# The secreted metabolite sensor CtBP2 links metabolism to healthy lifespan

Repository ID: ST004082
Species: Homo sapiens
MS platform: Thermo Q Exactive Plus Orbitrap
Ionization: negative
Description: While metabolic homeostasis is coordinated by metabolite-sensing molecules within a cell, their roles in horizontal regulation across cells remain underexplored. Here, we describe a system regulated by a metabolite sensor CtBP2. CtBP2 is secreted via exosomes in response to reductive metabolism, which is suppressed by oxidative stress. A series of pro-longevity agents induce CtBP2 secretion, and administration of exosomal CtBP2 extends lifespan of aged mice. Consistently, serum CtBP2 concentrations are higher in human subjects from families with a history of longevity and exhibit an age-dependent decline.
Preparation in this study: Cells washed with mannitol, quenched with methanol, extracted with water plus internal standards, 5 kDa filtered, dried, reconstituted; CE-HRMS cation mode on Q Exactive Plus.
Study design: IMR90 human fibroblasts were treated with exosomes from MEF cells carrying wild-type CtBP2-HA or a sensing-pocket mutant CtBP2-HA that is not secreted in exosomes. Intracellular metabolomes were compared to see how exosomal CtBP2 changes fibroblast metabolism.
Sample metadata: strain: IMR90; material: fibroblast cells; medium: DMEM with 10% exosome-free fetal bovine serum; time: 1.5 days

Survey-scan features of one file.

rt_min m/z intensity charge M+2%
13.53 342.983 7.3e3 - -
13.53 129.019 6.3e3 - -
13.55 94.981 4.4e4 - -
13.55 96.960 7.4e3 - -
13.58 75.562 1.9e4 - -
13.59 158.925 1.1e4 - -
13.62 94.981 4.7e4 - -
13.62 194.988 6.1e3 - -
13.63 236.902 1.0e4 - -
13.64 98.974 9.3e3 - -
13.68 166.066 6.5e3 - -
13.72 94.981 4.4e4 - -
13.74 75.561 1.9e4 - -
13.75 96.968 7.3e3 - -
13.77 513.928 1.1e4 1 -
13.77 159.481 5.9e3 2 -
13.79 317.974 8.8e4 1 8
13.79 158.484 4.9e4 2 -
13.79 415.951 4.4e4 1 10
13.79 108.996 3.7e4 - -
13.79 237.010 1.8e4 - -
13.80 76.970 1.6e4 - -
13.84 94.981 4.4e4 - -
13.84 555.994 5.7e3 - -
13.85 364.944 5.3e4 - -
13.86 481.166 1.1e4 1 -
13.86 508.986 5.7e3 - -
13.87 168.991 1.4e5 1 -
13.87 338.988 7.8e4 1 2
13.87 266.967 5.2e4 1 3
13.87 75.561 2.0e4 - -
13.87 495.182 1.0e4 1 -
13.87 560.898 5.8e3 - -
13.88 108.996 3.3e4 - -
13.89 436.965 2.2e4 1 -
13.89 462.921 1.3e4 - -
13.92 76.970 1.7e4 - -
13.93 94.981 4.9e4 - -
13.93 176.936 4.5e4 - -
13.94 75.562 2.2e4 - -
